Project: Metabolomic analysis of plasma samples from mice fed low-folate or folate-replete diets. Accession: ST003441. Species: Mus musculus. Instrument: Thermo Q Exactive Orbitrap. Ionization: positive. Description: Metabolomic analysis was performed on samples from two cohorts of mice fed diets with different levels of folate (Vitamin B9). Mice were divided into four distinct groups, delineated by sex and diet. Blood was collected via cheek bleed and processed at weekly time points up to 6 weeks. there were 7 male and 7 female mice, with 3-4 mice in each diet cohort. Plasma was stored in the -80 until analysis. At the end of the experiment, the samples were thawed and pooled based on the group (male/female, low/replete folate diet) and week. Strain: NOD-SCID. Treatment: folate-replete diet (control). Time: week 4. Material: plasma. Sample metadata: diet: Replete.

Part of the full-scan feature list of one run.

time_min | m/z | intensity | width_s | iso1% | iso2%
15.07 | 839.442 | 7.7e4 | 10 | - | -
15.09 | 290.087 | 1.9e5 | 94 | - | -
15.11 | 932.311 | 8.0e4 | 10 | - | -
15.15 | 813.617 | 7.7e4 | 10 | - | -
15.17 | 910.394 | 9.3e4 | 12 | - | -
15.23 | 674.231 | 1.6e5 | 92 | - | -
15.41 | 164.067 | 1.1e5 | 199 | - | -
15.50 | 901.884 | 8.3e4 | 16 | - | -
15.52 | 771.290 | 8.1e4 | 15 | - | -
15.60 | 365.206 | 1.6e5 | 199 | - | -
15.62 | 311.945 | 1.0e5 | 167 | - | -
15.66 | 931.609 | 7.3e4 | 16 | - | -
15.70 | 808.580 | 8.6e4 | 21 | - | -
15.74 | 798.721 | 1.0e5 | 12 | - | -
15.76 | 284.870 | 2.3e5 | 18 | - | -
15.78 | 262.888 | 4.7e5 | 18 | - | -
15.78 | 212.081 | 7.2e4 | 39 | - | -
15.80 | 257.933 | 7.1e5 | 18 | - | -
15.80 | 86.060 | 1.2e5 | 196 | - | -
15.82 | 306.852 | 8.8e4 | 17 | - | -
15.82 | 171.138 | 7.7e4 | 112 | - | -
15.86 | 190.050 | 7.3e4 | 156 | - | -
15.88 | 337.899 | 2.0e5 | 17 | - | -
15.90 | 342.854 | 9.2e4 | 17 | - | -
15.90 | 910.260 | 7.3e4 | 13 | - | -
15.98 | 391.960 | 9.9e4 | 154 | - | -
16.04 | 217.107 | 8.7e4 | 174 | - | -
16.06 | 278.903 | 9.2e4 | 184 | - | -
16.08 | 141.051 | 8.1e4 | 203 | - | -
16.16 | 165.113 | 1.3e5 | 164 | - | -
16.16 | 212.011 | 7.8e4 | 18 | - | -
16.16 | 162.076 | 7.6e4 | 205 | - | -
16.19 | 375.937 | 1.1e5 | 140 | - | -
16.21 | 277.199 | 7.1e4 | 75 | - | -
16.25 | 219.174 | 7.7e4 | 209 | - | -
16.29 | 97.991 | 1.3e5 | 241 | - | -
16.29 | 400.887 | 9.2e4 | 182 | - | -
16.29 | 126.055 | 7.5e4 | 203 | - | -
16.31 | 213.094 | 1.6e5 | 145 | - | -
16.31 | 396.915 | 1.3e5 | 175 | - | -
16.35 | 156.077 | 3.2e5 | 151 | - | -
16.39 | 173.137 | 8.3e4 | 18 | - | -
16.39 | 84.044 | 8.1e4 | 209 | - | -
16.41 | 212.081 | 9.6e4 | 32 | - | -
16.43 | 104.071 | 3.1e5 | 140 | - | -
16.43 | 194.118 | 2.1e5 | 150 | - | -
16.43 | 165.088 | 1.5e5 | 114 | - | -
16.43 | 274.932 | 1.1e5 | 54 | - | -
16.43 | 212.014 | 1.1e5 | 99 | - | -
16.45 | 130.159 | 7.5e4 | 130 | - | -
16.45 | 142.086 | 7.3e4 | 119 | - | -
16.49 | 452.880 | 9.3e4 | 136 | - | -
16.55 | 123.040 | 2.5e5 | 369 | - | -
16.55 | 261.121 | 1.1e5 | 137 | - | -
16.55 | 139.018 | 8.6e4 | 206 | - | -
16.61 | 214.099 | 2.4e5 | 140 | - | -
16.61 | 193.134 | 1.1e5 | 195 | - | -
16.61 | 318.938 | 8.6e4 | 21 | - | -
16.65 | 788.611 | 8.5e4 | 11 | - | -
16.65 | 74.096 | 8.0e4 | 144 | - | -
16.65 | 145.985 | 7.5e4 | 157 | - | -
16.67 | 276.195 | 2.8e5 | 186 | - | -
16.67 | 228.196 | 2.6e5 | 192 | - | -
16.67 | 212.106 | 2.5e5 | 141 | - | -
16.67 | 172.116 | 1.2e5 | 141 | - | -
16.69 | 329.005 | 1.8e5 | 254 | - | -
16.69 | 382.876 | 1.1e5 | 188 | - | -
16.69 | 322.910 | 8.6e4 | 189 | - | -
16.69 | 212.081 | 8.4e4 | 33 | - | -
16.71 | 150.027 | 1.5e5 | 332 | - | -
16.73 | 230.140 | 2.6e5 | 174 | - | -
16.77 | 215.094 | 1.1e5 | 136 | - | -
16.83 | 74.060 | 1.1e5 | 189 | - | -
16.83 | 128.071 | 9.7e4 | 166 | - | -
16.87 | 111.055 | 1.0e5 | 168 | - | -
16.89 | 239.139 | 3.9e5 | 184 | 14 | -
16.92 | 173.137 | 7.0e4 | 28 | - | -
16.94 | 212.087 | 2.2e5 | 130 | - | -
16.96 | 193.095 | 1.7e5 | 108 | - | -
16.98 | 212.177 | 1.0e5 | 138 | - | -
16.98 | 274.932 | 8.5e4 | 67 | - | -
17.00 | 304.899 | 1.1e5 | 113 | - | -
17.02 | 212.084 | 2.5e5 | 141 | - | -
17.02 | 212.109 | 9.7e4 | 133 | - | -
17.10 | 146.980 | 6.5e5 | 199 | - | -
17.10 | 277.199 | 7.6e4 | 50 | - | -
17.12 | 198.001 | 9.1e4 | 163 | - | -
17.14 | 171.138 | 9.3e4 | 92 | - | -
17.16 | 123.964 | 8.5e4 | 139 | - | -
17.16 | 352.921 | 8.1e4 | 168 | - | -
17.18 | 212.013 | 1.0e5 | 34 | - | -
17.18 | 297.960 | 7.8e4 | 66 | - | -
17.20 | 172.133 | 6.0e5 | 156 | - | -
17.22 | 445.164 | 1.6e5 | 94 | - | -
17.22 | 109.101 | 1.3e5 | 148 | - | -
17.26 | 235.913 | 1.3e5 | 133 | - | -
17.28 | 155.107 | 2.1e5 | 157 | - | -
17.28 | 162.929 | 1.0e5 | 100 | - | -
17.30 | 139.050 | 1.0e5 | 145 | - | -
17.30 | 274.944 | 9.5e4 | 111 | - | -
17.34 | 152.047 | 2.3e5 | 142 | - | -
17.34 | 233.915 | 1.3e5 | 122 | - | -
17.34 | 205.086 | 9.6e4 | 198 | - | -
17.34 | 149.060 | 8.9e4 | 209 | - | -
17.36 | 194.085 | 2.4e5 | 129 | - | -
17.36 | 208.154 | 9.1e4 | 159 | - | -
17.36 | 233.967 | 8.5e4 | 162 | - | -
17.38 | 251.054 | 1.2e5 | 99 | - | -
17.38 | 218.936 | 7.3e4 | 66 | - | -
17.40 | 351.937 | 1.2e5 | 139 | - | -
17.40 | 186.124 | 1.0e5 | 136 | - | -
17.42 | 125.071 | 5.0e5 | 171 | - | -
17.42 | 257.149 | 1.1e5 | 148 | - | -
17.42 | 212.179 | 8.9e4 | 18 | - | -
17.44 | 438.841 | 8.8e4 | 44 | - | -
17.46 | 168.069 | 2.8e5 | 21 | - | -
17.46 | 252.049 | 1.3e5 | 92 | - | -
17.46 | 759.570 | 9.8e4 | 12 | - | -
17.48 | 143.040 | 1.8e5 | 156 | - | -
17.50 | 374.903 | 2.1e5 | 69 | - | -
17.50 | 244.932 | 9.0e4 | 120 | - | -
17.50 | 125.107 | 7.1e4 | 38 | - | -
17.52 | 168.138 | 1.5e5 | 151 | - | -
17.56 | 212.103 | 2.1e5 | 120 | - | -
17.56 | 164.930 | 1.3e5 | 67 | - | -
17.56 | 266.914 | 8.7e4 | 7 | - | -
17.58 | 186.944 | 2.0e5 | 34 | - | -
17.58 | 202.922 | 1.9e5 | 38 | - | -
17.58 | 296.926 | 1.3e5 | 34 | - | -
17.60 | 113.071 | 8.9e4 | 156 | - | -
17.62 | 250.892 | 1.5e5 | 12 | - | -
17.62 | 226.937 | 1.4e5 | 13 | - | -
17.62 | 186.912 | 1.3e5 | 13 | - | -
17.62 | 202.934 | 9.9e4 | 16 | - | -
17.62 | 308.886 | 9.5e4 | 7 | - | -
17.64 | 290.884 | 1.4e5 | 17 | - | -
17.64 | 292.908 | 1.3e5 | 9 | - | -
17.64 | 226.904 | 1.2e5 | 6 | - | -
17.64 | 212.178 | 7.6e4 | 7 | - | -
17.67 | 374.857 | 1.1e5 | 7 | - | -
17.69 | 405.199 | 3.0e5 | 120 | - | -
17.69 | 166.097 | 1.6e5 | 161 | - | -
17.69 | 121.966 | 1.6e5 | 136 | - | -
17.71 | 154.044 | 9.4e4 | 133 | - | -
17.71 | 199.169 | 7.1e4 | 41 | - | -
17.71 | 331.002 | 7.1e4 | 7 | - | -
17.76 | 187.126 | 3.4e5 | 521 | - | -
17.76 | 126.103 | 1.8e5 | 139 | - | -
17.78 | 128.947 | 9.7e5 | 6 | - | -
17.78 | 202.180 | 2.1e5 | 160 | - | -
17.80 | 888.736 | 2.1e5 | 5 | - | -
17.82 | 73.065 | 8.5e5 | 226 | - | -
17.82 | 941.718 | 3.2e5 | 10 | - | -
17.82 | 152.128 | 2.6e5 | 334 | - | -
17.82 | 290.269 | 1.6e5 | 179 | - | -
17.86 | 128.969 | 4.8e5 | 7 | - | -
17.86 | 319.903 | 3.8e5 | 17 | - | -
17.86 | 910.723 | 3.3e5 | 7 | - | -
17.86 | 835.756 | 2.1e5 | 22 | - | -
17.86 | 136.022 | 1.6e5 | 173 | - | -
17.88 | 601.847 | 7.7e5 | 14 | - | -
17.88 | 848.717 | 6.0e5 | 17 | - | -
17.88 | 425.867 | 5.1e5 | 17 | - | -
17.88 | 413.873 | 3.3e5 | 16 | - | -
17.88 | 426.868 | 2.9e5 | 17 | - | -
17.88 | 131.107 | 2.7e5 | 29 | - | -
17.88 | 656.828 | 2.5e5 | 6 | - | -
17.88 | 180.964 | 1.9e5 | 34 | - | -
17.88 | 203.223 | 1.8e5 | 18 | - | -
17.88 | 413.265 | 1.6e5 | 8 | - | -
17.88 | 70.754 | 1.4e5 | 7 | - | -
17.90 | 950.737 | 7.7e5 | 13 | - | -
17.90 | 870.700 | 6.4e5 | 14 | - | -
17.90 | 234.908 | 5.9e5 | 18 | - | -
17.90 | 771.782 | 5.8e5 | 10 | - | -
17.90 | 822.741 | 4.6e5 | 15 | - | -
17.90 | 248.931 | 4.2e5 | 17 | - | -
17.90 | 169.949 | 3.8e5 | 21 | - | -
17.90 | 853.791 | 3.8e5 | 15 | - | -
17.90 | 320.904 | 3.2e5 | 15 | - | -
17.90 | 677.812 | 3.0e5 | 13 | - | -
17.90 | 765.237 | 2.6e5 | 9 | - | -
17.90 | 637.795 | 2.5e5 | 18 | - | -
17.90 | 465.886 | 2.4e5 | 18 | - | -
17.90 | 297.921 | 2.2e5 | 7 | - | -
17.90 | 275.027 | 2.1e5 | 5 | - | -
17.90 | 316.920 | 1.9e5 | 18 | - | -
17.90 | 908.745 | 1.4e5 | 10 | - | -
17.92 | 634.819 | 9.9e5 | 16 | - | -
17.92 | 382.878 | 8.7e5 | 16 | - | -
17.92 | 707.810 | 8.1e5 | 17 | - | -
17.92 | 477.846 | 7.7e5 | 14 | - | -
17.92 | 645.810 | 7.0e5 | 14 | - | -
17.92 | 749.800 | 6.7e5 | 15 | - | -
17.92 | 802.782 | 6.1e5 | 13 | - | -
17.92 | 817.719 | 5.3e5 | 10 | - | -
17.92 | 886.764 | 4.5e5 | 11 | - | -
17.92 | 939.746 | 4.4e5 | 9 | - | -
17.92 | 917.766 | 4.4e5 | 13 | - | -
17.92 | 897.756 | 4.1e5 | 14 | - | -
17.92 | 765.740 | 4.0e5 | 13 | - | -
17.92 | 170.950 | 3.7e5 | 14 | - | -
17.92 | 937.774 | 2.7e5 | 8 | - | -
17.92 | 739.313 | 2.7e5 | 6 | - | -
17.92 | 467.343 | 2.2e5 | 9 | - | -
17.92 | 317.916 | 1.8e5 | 6 | - | -
17.94 | 731.751 | 9.9e5 | 13 | - | -
17.94 | 928.756 | 9.7e5 | 15 | - | -
17.94 | 678.768 | 8.8e5 | 18 | - | -
17.94 | 171.099 | 7.7e5 | 22 | - | -
17.94 | 528.856 | 6.8e5 | 14 | - | -
17.94 | 990.756 | 6.2e5 | 11 | - | -
17.94 | 769.809 | 5.9e5 | 13 | - | -
17.94 | 780.800 | 5.9e5 | 17 | - | -
17.94 | 864.783 | 5.4e5 | 15 | - | -
17.94 | 855.763 | 5.2e5 | 8 | - | -
17.94 | 526.831 | 5.2e5 | 10 | - | -
17.94 | 811.800 | 5.0e5 | 13 | - | -
17.94 | 932.702 | 4.7e5 | 11 | - | -
17.94 | 296.051 | 4.6e5 | 25 | - | -
17.94 | 655.330 | 4.1e5 | 9 | 112 | -
17.94 | 740.782 | 3.9e5 | 16 | - | -
17.94 | 837.718 | 3.8e5 | 21 | - | -
17.94 | 976.665 | 3.4e5 | 15 | - | -
17.94 | 866.725 | 3.1e5 | 14 | - | -
17.94 | 824.764 | 2.9e5 | 16 | - | -
17.94 | 436.356 | 2.6e5 | 10 | - | -
17.94 | 750.302 | 2.6e5 | 8 | - | -
17.94 | 292.921 | 2.5e5 | 16 | - | -
17.94 | 73.196 | 2.4e5 | 13 | - | -
17.94 | 504.848 | 2.3e5 | 16 | - | -
17.94 | 75.200 | 1.9e5 | 8 | - | -
17.94 | 73.195 | 1.6e5 | 13 | - | -
17.96 | 393.864 | 9.7e5 | 15 | - | -
17.96 | 884.792 | 9.3e5 | 9 | - | -
17.96 | 959.756 | 9.0e5 | 7 | - | -
17.96 | 687.800 | 8.9e5 | 13 | - | -
17.96 | 667.792 | 8.5e5 | 10 | - | -
17.96 | 572.804 | 8.4e5 | 13 | - | -
17.96 | 826.737 | 8.3e5 | 13 | - | -
17.96 | 968.774 | 7.6e5 | 13 | - | -
17.96 | 727.819 | 7.0e5 | 9 | - | -
17.96 | 448.850 | 6.8e5 | 14 | - | -
17.96 | 833.783 | 6.8e5 | 13 | - | -
17.96 | 464.857 | 6.7e5 | 15 | - | -
17.96 | 729.792 | 6.3e5 | 15 | - | -
17.96 | 895.784 | 5.2e5 | 17 | - | -
17.96 | 179.065 | 5.1e5 | 23 | - | -
17.96 | 948.763 | 5.0e5 | 10 | - | -
17.96 | 709.782 | 4.4e5 | 13 | - | -
17.96 | 169.980 | 4.0e5 | 21 | - | -
17.96 | 751.772 | 3.5e5 | 15 | - | -
17.96 | 214.149 | 3.5e5 | 16 | - | -
17.96 | 84.963 | 3.4e5 | 12 | - | -
17.96 | 447.347 | 3.1e5 | 23 | - | -
17.96 | 360.878 | 3.0e5 | 18 | - | -
17.96 | 778.827 | 2.8e5 | 13 | - | -
17.96 | 762.763 | 2.6e5 | 17 | - | -
17.96 | 213.036 | 2.3e5 | 21 | - | -
17.98 | 800.810 | 9.7e5 | 15 | - | -
17.98 | 696.819 | 9.5e5 | 15 | - | -
17.98 | 643.837 | 9.1e5 | 14 | - | -
17.98 | 791.791 | 8.7e5 | 13 | - | -
17.98 | 685.827 | 6.8e5 | 15 | - | -
17.98 | 274.894 | 6.5e5 | 18 | - | -
17.98 | 128.942 | 5.3e5 | 6 | - | -
17.98 | 875.773 | 5.3e5 | 14 | - | -
17.98 | 559.855 | 5.3e5 | 15 | - | -
17.98 | 866.757 | 4.9e5 | 15 | - | -
17.98 | 813.774 | 4.4e5 | 15 | - | -
17.98 | 128.967 | 4.3e5 | 6 | - | -
17.98 | 128.965 | 4.1e5 | 17 | - | -
17.98 | 970.744 | 3.8e5 | 10 | - | -
17.98 | 455.864 | 3.7e5 | 15 | - | -
17.98 | 274.935 | 3.6e5 | 14 | - | -
17.98 | 700.766 | 3.4e5 | 14 | - | -
17.98 | 674.835 | 3.3e5 | 16 | - | -
17.98 | 697.320 | 3.2e5 | 9 | - | -
17.98 | 235.015 | 2.5e5 | 21 | - | -
17.98 | 359.895 | 2.2e5 | 13 | - | -
17.98 | 593.329 | 2.2e5 | 7 | - | -
17.98 | 358.918 | 1.9e5 | 16 | - | -
17.99 | 526.883 | 8.9e5 | 17 | - | -
17.99 | 583.810 | 7.5e5 | 15 | - | -
17.99 | 234.905 | 7.0e5 | 20 | - | -
17.99 | 954.682 | 6.3e5 | 14 | - | -
17.99 | 784.734 | 6.1e5 | 20 | - | -
17.99 | 531.832 | 5.3e5 | 9 | - | -
17.99 | 930.730 | 5.1e5 | 6 | - | -
17.99 | 509.850 | 3.9e5 | 17 | - | -
17.99 | 610.864 | 3.8e5 | 17 | - | -
17.99 | 615.812 | 3.7e5 | 11 | - | -
17.99 | 929.756 | 2.2e5 | 9 | - | -
17.99 | 208.944 | 2.2e5 | 20 | - | -
17.99 | 70.754 | 1.4e5 | 7 | - | -
17.99 | 84.044 | 1.0e5 | 39 | - | -
18.01 | 252.025 | 6.0e5 | 25 | - | -
18.01 | 694.846 | 3.9e5 | 15 | - | -
18.01 | 815.746 | 3.3e5 | 17 | - | -
18.01 | 793.765 | 3.2e5 | 9 | - | -
18.01 | 235.011 | 2.7e5 | 21 | - | -
18.01 | 362.022 | 1.4e5 | 15 | - | -
18.03 | 656.801 | 6.5e5 | 17 | - | -
18.03 | 115.112 | 4.2e5 | 333 | - | -
18.03 | 128.944 | 4.1e5 | 15 | - | -
18.03 | 315.906 | 2.6e5 | 15 | - | -
18.03 | 540.349 | 2.6e5 | 8 | - | -
18.03 | 519.822 | 2.1e5 | 8 | - | -
18.03 | 823.292 | 1.5e5 | 8 | - | -
18.05 | 235.128 | 1.8e5 | 17 | - | -
18.07 | 192.168 | 2.2e5 | 124 | - | -
18.07 | 689.771 | 1.3e5 | 7 | - | -
18.09 | 140.972 | 2.8e5 | 12 | - | -
18.09 | 279.159 | 2.3e5 | 116 | - | -
18.09 | 186.944 | 1.8e5 | 13 | - | -
18.11 | 166.975 | 9.5e5 | 29 | - | -
18.11 | 256.059 | 3.0e5 | 29 | - | -
18.11 | 136.022 | 1.9e5 | 15 | - | -
18.11 | 123.964 | 1.0e5 | 116 | - | -
18.13 | 203.223 | 1.4e5 | 118 | - | -
18.13 | 317.997 | 1.3e5 | 6 | - | -
18.13 | 199.180 | 1.2e5 | 29 | - | -
18.15 | 112.980 | 8.7e5 | 5 | - | -
18.15 | 170.096 | 3.3e5 | 515 | - | -
18.15 | 433.331 | 2.2e5 | 124 | - | -
18.17 | 166.097 | 1.5e5 | 120 | - | -
18.19 | 194.115 | 3.7e5 | 35 | - | -
18.21 | 642.800 | 1.5e5 | 9 | - | -
18.21 | 165.114 | 1.4e5 | 94 | - | -
18.21 | 103.955 | 1.1e5 | 115 | - | -
18.21 | 323.907 | 9.9e4 | 11 | - | -
18.23 | 136.105 | 4.0e5 | 534 | - | -
18.23 | 470.864 | 3.5e5 | 12 | - | -
18.23 | 536.837 | 2.6e5 | 14 | - | -
18.23 | 218.944 | 2.0e5 | 13 | - | -
18.23 | 257.935 | 1.4e5 | 15 | - | -
18.23 | 192.131 | 8.3e4 | 112 | - | -
18.25 | 364.900 | 6.6e5 | 13 | - | -
18.25 | 192.965 | 6.1e5 | 13 | - | -
18.25 | 430.872 | 4.2e5 | 13 | - | -
18.25 | 152.972 | 3.4e5 | 14 | - | -
18.25 | 576.829 | 1.5e5 | 12 | - | -
18.25 | 182.949 | 1.1e5 | 13 | - | -
18.25 | 492.872 | 1.1e5 | 6 | - | -
18.25 | 620.818 | 9.4e4 | 5 | - | -
18.27 | 228.007 | 3.9e5 | 14 | - | -
18.27 | 454.891 | 9.3e4 | 8 | - | -
18.29 | 146.925 | 7.9e5 | 6 | - | -
18.29 | 462.820 | 3.1e5 | 11 | - | -
18.29 | 230.140 | 2.2e5 | 124 | - | -
18.29 | 568.784 | 1.9e5 | 12 | - | -
18.29 | 111.979 | 1.7e5 | 13 | - | -
18.29 | 334.874 | 1.4e5 | 11 | - | -
18.29 | 308.934 | 1.3e5 | 10 | - | -
18.29 | 414.898 | 1.3e5 | 7 | - | -
18.29 | 268.902 | 1.2e5 | 12 | - | -
18.29 | 674.746 | 1.2e5 | 7 | - | -
18.29 | 252.890 | 1.1e5 | 11 | - | -
18.29 | 418.856 | 1.1e5 | 11 | - | -
18.29 | 608.802 | 8.4e4 | 5 | - | -
18.29 | 97.040 | 7.8e4 | 5 | - | -
18.29 | 330.876 | 7.6e4 | 5 | - | -
18.31 | 242.963 | 3.0e5 | 10 | - | -
18.31 | 502.813 | 1.8e5 | 11 | - | -
18.31 | 348.926 | 1.6e5 | 8 | - | -
18.31 | 608.776 | 9.8e4 | 7 | - | -
18.31 | 748.763 | 9.4e4 | 10 | - | -
18.31 | 144.932 | 7.5e4 | 13 | - | -
18.33 | 356.856 | 6.3e5 | 14 | - | -
18.33 | 396.848 | 4.3e5 | 13 | - | -
18.33 | 138.919 | 1.5e5 | 30 | - | -
18.33 | 136.999 | 7.2e4 | 7 | - | -
18.35 | 184.920 | 6.7e5 | 18 | - | -
18.35 | 292.882 | 1.3e5 | 20 | - | -
18.35 | 518.786 | 1.2e5 | 13 | - | -
18.35 | 584.758 | 1.1e5 | 11 | - | -
18.35 | 350.847 | 9.0e4 | 10 | - | -
18.37 | 266.866 | 1.0e6 | 16 | - | -
18.37 | 412.822 | 2.8e5 | 35 | - | -
18.37 | 478.794 | 2.4e5 | 17 | - | -
18.37 | 97.006 | 1.2e5 | 14 | - | -
18.37 | 690.721 | 9.8e4 | 7 | - | -
18.37 | 456.812 | 8.3e4 | 7 | - | -
18.37 | 434.830 | 7.1e4 | 6 | - | -
18.39 | 306.858 | 7.9e5 | 34 | - | -
18.39 | 372.829 | 4.4e5 | 34 | - | -
18.39 | 268.864 | 1.5e5 | 16 | - | -
18.39 | 229.120 | 1.3e5 | 20 | - | -
18.39 | 534.761 | 9.4e4 | 28 | - | -
18.39 | 706.695 | 9.2e4 | 11 | - | -
18.39 | 273.909 | 7.4e4 | 13 | - | -
18.41 | 200.894 | 5.8e5 | 14 | - | -
18.41 | 494.768 | 1.9e5 | 31 | - | -
18.41 | 130.952 | 1.4e5 | 14 | - | -
18.41 | 80.954 | 1.2e5 | 16 | - | -
18.41 | 600.732 | 9.6e4 | 29 | - | -
18.41 | 366.822 | 8.3e4 | 24 | - | -
18.41 | 164.898 | 7.9e4 | 13 | - | -
18.41 | 89.068 | 7.8e4 | 16 | - | -
18.43 | 224.912 | 2.7e5 | 18 | - | -
